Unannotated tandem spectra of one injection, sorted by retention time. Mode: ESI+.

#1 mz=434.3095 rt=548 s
164.9952:6 279.1254:7 280.1501:8 306.2141:6 321.0515:12 322.8244:25 324.8932:13 332.1656:5 333.1985:6 349.2887:9 350.2394:11 372.1912:6 374.3215:15 376.3018:71 377.3019:15 378.2578:24 388.3868:6 389.3512:11 390.2798:6 416.2957:100 417.2877:40 425.4661:12

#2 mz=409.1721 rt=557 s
140.1623:9 185.1317:6 255.1664:8 287.1660:9 293.3371:8 310.3232:7 321.3430:10 324.1696:7 327.2089:23 335.1858:12 336.1877:20 349.3209:18 351.3385:18 363.2502:18 365.2596:12 373.2172:15 374.3256:10 377.2591:16 390.4378:15 391.3498:100 392.2968:94 394.3209:50

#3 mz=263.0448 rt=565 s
109.0582:5 121.0415:5 123.0160:12 135.0041:8 141.0122:43 149.0121:9 163.1124:9 165.1549:10 175.0936:7 177.2052:5 189.0605:13 191.0385:5 203.1329:6 205.1075:13 207.0648:29 216.1131:5 217.0650:53 221.1072:9 235.1677:8 244.2289:25 245.1383:100 246.2105:8

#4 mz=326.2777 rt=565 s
95.0849:22 105.0328:39 116.9874:18 141.0995:15 152.0617:20 153.0692:84 164.9201:56 215.0251:49 224.9779:29 229.0994:34 233.0351:100 243.0887:64 249.0895:40 251.0446:61 266.0053:22 266.9883:67 294.1468:20 299.0902:29

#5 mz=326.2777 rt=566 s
104.9610:5 122.9878:4 149.1702:9 174.9973:8 179.1694:5 184.1923:6 205.1548:39 206.1304:4 222.1546:5 227.9563:7 249.1322:39 251.0569:32 253.3141:6 254.2361:15 266.0897:10 267.1832:13 268.1608:4 280.2713:16 284.2898:5 291.2375:11 308.2565:100 309.2333:62

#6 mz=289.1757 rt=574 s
88.0623:13 106.0130:47 107.0571:10 135.0715:7 149.0026:22 163.1757:4 167.0535:7 189.0792:6 205.0930:7 215.1669:6 219.2175:4 227.2481:27 228.1619:11 231.1792:11 233.1987:15 243.1949:12 247.1786:4 253.1833:4 261.1345:13 270.3286:7 271.1821:100 272.2348:13

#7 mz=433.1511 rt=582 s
147.0201:2 159.0171:3 187.1222:1 193.1003:2 215.1057:10 223.0546:11 227.0045:1 244.9641:15 271.2632:3 279.0857:32 321.0510:40 322.9790:3 335.1982:13 375.3168:2 376.2202:5 377.1397:100 378.1542:2 387.2635:4 388.2309:7 414.3260:2 415.3040:5 416.3177:3

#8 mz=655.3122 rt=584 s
175.0154:1 181.0255:7 227.0452:2 231.0775:2 257.0546:1 283.1080:7 313.1187:22 331.1292:2 339.1701:1 369.1809:39 487.1256:10 543.1884:96 599.2507:100 655.3130:35

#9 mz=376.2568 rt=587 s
209.1978:5 263.0758:4 264.1129:3 293.2326:35 302.2408:16 316.2562:2 319.1342:55 320.1606:100 321.1439:2 331.3765:2 357.3843:2 358.3110:27 359.4295:2

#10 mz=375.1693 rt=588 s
263.0459:26 319.1081:100 375.1706:100

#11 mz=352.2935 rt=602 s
151.0824:12 165.1093:15 166.1590:38 180.1991:22 194.0902:100 195.0815:29 224.2025:20 238.1170:11 252.2762:9 279.3267:12 289.2118:11 291.3049:13 292.2416:22 293.2419:15 294.2448:20 295.2873:9 307.3578:12 316.2944:47 333.6813:12 334.3167:66 335.3237:63 352.2923:58

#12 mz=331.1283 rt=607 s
83.0516:9 101.0620:4 149.0762:2 174.9948:68 180.9906:8 209.1661:2 227.0040:10 231.0539:38 253.0079:3 254.9942:2 270.2354:4 271.2920:5 273.2013:2 275.0646:100 275.9959:2 277.1726:2 283.1479:2 285.2177:2 301.2358:2 312.3096:2 313.3038:12 314.3727:2

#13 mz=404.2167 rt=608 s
163.0358:7 302.3538:12 306.1987:8 311.2473:6 318.2422:12 320.2008:31 323.1474:7 326.2056:10 332.2471:17 334.3234:10 341.2179:17 343.3677:6 344.2224:17 345.1474:11 348.1862:6 349.1575:5 351.3134:9 359.2296:7 369.3838:6 376.3509:31 386.3282:100 387.2095:37

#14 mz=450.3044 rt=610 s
234.1770:3 311.1414:9 362.3486:2 365.1790:4 365.9618:2 369.2014:2 377.3375:4 390.0719:5 391.2010:3 392.2467:100 393.1913:7 394.1161:20 404.2560:2 405.2298:1 409.1238:2 414.3964:2 415.3714:3 422.1932:1 431.3614:2 432.2917:26 433.4324:14 441.4185:1

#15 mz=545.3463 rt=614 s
180.9702:13 264.9396:16 315.2044:15 413.3356:15 427.1395:14 440.1395:11 441.3301:11 445.2566:12 447.4125:13 459.2668:12 460.1142:24 469.4302:43 473.3100:20 483.2538:14 484.2387:11 485.2499:50 487.3745:24 489.2941:15 501.1205:48 513.4665:20 527.1752:100 528.2797:50

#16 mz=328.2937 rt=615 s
91.0536:6 105.0329:27 106.0363:8 149.0592:5 171.0435:17 172.0470:16 177.0541:5 177.0900:3 178.0571:5 205.0852:63 206.0886:90 226.8845:6 232.0817:3 249.0902:31 250.0935:91 256.1983:5 282.1150:4 292.2237:8 310.1509:100 310.2658:4 311.2373:4 328.2962:3

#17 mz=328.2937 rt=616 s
105.0610:7 174.9988:2 205.0146:42 206.0349:51 207.1097:2 215.2379:2 224.0695:2 237.1086:2 249.1529:7 250.1280:19 251.0351:8 252.0485:4 253.0277:6 256.2084:10 268.2855:2 269.2228:3 282.2374:3 283.1493:2 292.2365:15 293.2590:3 310.1218:100 311.2391:26

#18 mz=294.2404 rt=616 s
93.0693:13 95.0848:16 107.0849:16 109.1006:12 119.0849:11 121.1006:26 133.1006:15 135.1163:21 147.1163:14 149.1319:12 151.1113:10 161.1320:15 165.1267:10 175.1474:14 179.1425:16 187.1475:17 221.1890:12 241.1940:13 249.2202:18 259.2045:28 277.2148:100 294.2397:98

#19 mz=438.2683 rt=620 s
128.9531:17 136.0422:6 149.0173:6 176.9481:6 287.0560:8 291.1929:11 308.1948:28 309.1982:48 313.1190:10 318.2454:7 375.2462:53 392.2532:10 392.8704:7 393.2558:100 410.2715:11 423.7966:7 438.2717:19

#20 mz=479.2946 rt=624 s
249.9890:7 275.0530:9 294.2590:10 307.1797:10 321.2593:8 335.2576:8 338.3283:10 391.3247:11 392.2483:83 394.1552:8 395.2958:10 398.2431:8 417.4100:10 419.3610:18 420.3930:9 421.3333:30 423.2610:28 434.5135:35 443.4070:11 444.2774:15 461.2604:100 462.4084:74

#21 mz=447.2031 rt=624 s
165.0305:3 241.0619:1 297.1235:2 318.2419:1 332.2572:1 353.1859:27 391.1417:16 412.3206:1 413.3036:3 430.3294:3 447.2037:100

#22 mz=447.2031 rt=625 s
85.0838:3 99.1080:2 141.0867:10 164.9713:1 289.0718:14 297.0746:4 307.1616:7 332.2061:2 335.0978:5 349.2661:2 353.1571:69 354.1986:3 387.3340:2 389.2571:2 391.1449:100 392.1991:5 412.3760:3 413.4027:3 428.6817:1 429.3108:11 430.3499:34 431.2022:8

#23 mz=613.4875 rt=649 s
318.3912:63 340.2665:20 355.0757:23 356.1340:15 357.0879:42 358.1429:32 483.4547:16 502.5147:25 528.2549:29 529.1919:17 531.2549:27 537.4510:22 540.5523:18 552.6849:30 553.4743:23 555.3802:26 556.3483:29 570.3036:15 590.6127:16 595.3828:100 596.3005:38 604.3690:25

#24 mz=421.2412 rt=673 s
115.0268:1 128.9524:2 140.8305:1 146.9795:2 149.0601:2 168.8431:2 174.7893:2 235.1190:3 236.1257:2 241.0261:2 282.9751:2 285.8058:2 291.1927:29 321.1431:7 361.8866:2 375.2511:11 376.2577:100 406.1052:1

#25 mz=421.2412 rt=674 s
235.1829:3 319.1723:100 320.2733:2 336.3362:2 337.2242:18 361.3430:2 363.3416:2 375.2858:9 376.3009:32 403.3879:7 404.3660:3

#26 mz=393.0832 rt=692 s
141.0692:1 149.0590:1 151.0148:2 163.0150:5 175.0149:2 207.1120:2 224.1388:1 239.0460:4 260.9917:1 290.1821:1 307.1830:1 308.1958:36 309.1989:9 337.0224:87 374.2422:14 375.2452:5 393.0847:100

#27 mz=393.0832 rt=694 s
149.0304:1 290.2354:4 294.2150:7 307.2353:1 308.1682:17 309.1584:8 332.9876:3 337.0094:100 338.0142:1 374.2553:84 375.2457:54 376.2630:39

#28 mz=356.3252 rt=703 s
179.0310:10 190.1405:19 192.0865:10 205.1079:9 232.0929:10 233.1691:9 234.1096:9 255.0820:43 256.2306:24 257.1821:10 268.0775:15 269.0685:15 298.2840:14 300.1262:22 311.2432:19 314.1346:12 318.2974:51 320.2806:10 322.3357:10 338.3021:100 339.2273:40 341.1958:15

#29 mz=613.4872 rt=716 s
136.9959:2 316.3105:5 318.2052:100 319.2776:3 334.1719:2 356.1510:2 357.0943:5 358.2025:6 441.4080:2 465.4235:2 475.5224:3 485.0995:2 528.3671:3 529.2539:4 531.3092:5 539.1715:2 553.3820:9 569.6898:3 577.5607:2 595.4263:17 596.4549:7 604.5081:2

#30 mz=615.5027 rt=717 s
306.0542:9 317.6765:9 318.3043:52 320.3143:100 460.7396:9 476.7621:7 483.5187:8 502.5782:10 530.3682:12 531.3373:14 539.5394:15 555.4026:25 556.4062:8 557.3019:12 571.0384:11 572.4141:19 580.6104:8 587.4976:9 597.5448:49 598.5071:47 599.5941:18 606.6116:18

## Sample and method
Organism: Homo sapiens
Acquired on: LTQ Orbitrap Velos
Preparation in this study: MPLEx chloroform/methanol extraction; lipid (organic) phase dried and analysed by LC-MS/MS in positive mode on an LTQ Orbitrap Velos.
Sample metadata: method: lipidomics, positive mode; treatment: MERS-CoV delta4b mutant infection; time: 24 hours; material: Calu-3 2B4 cells
Study: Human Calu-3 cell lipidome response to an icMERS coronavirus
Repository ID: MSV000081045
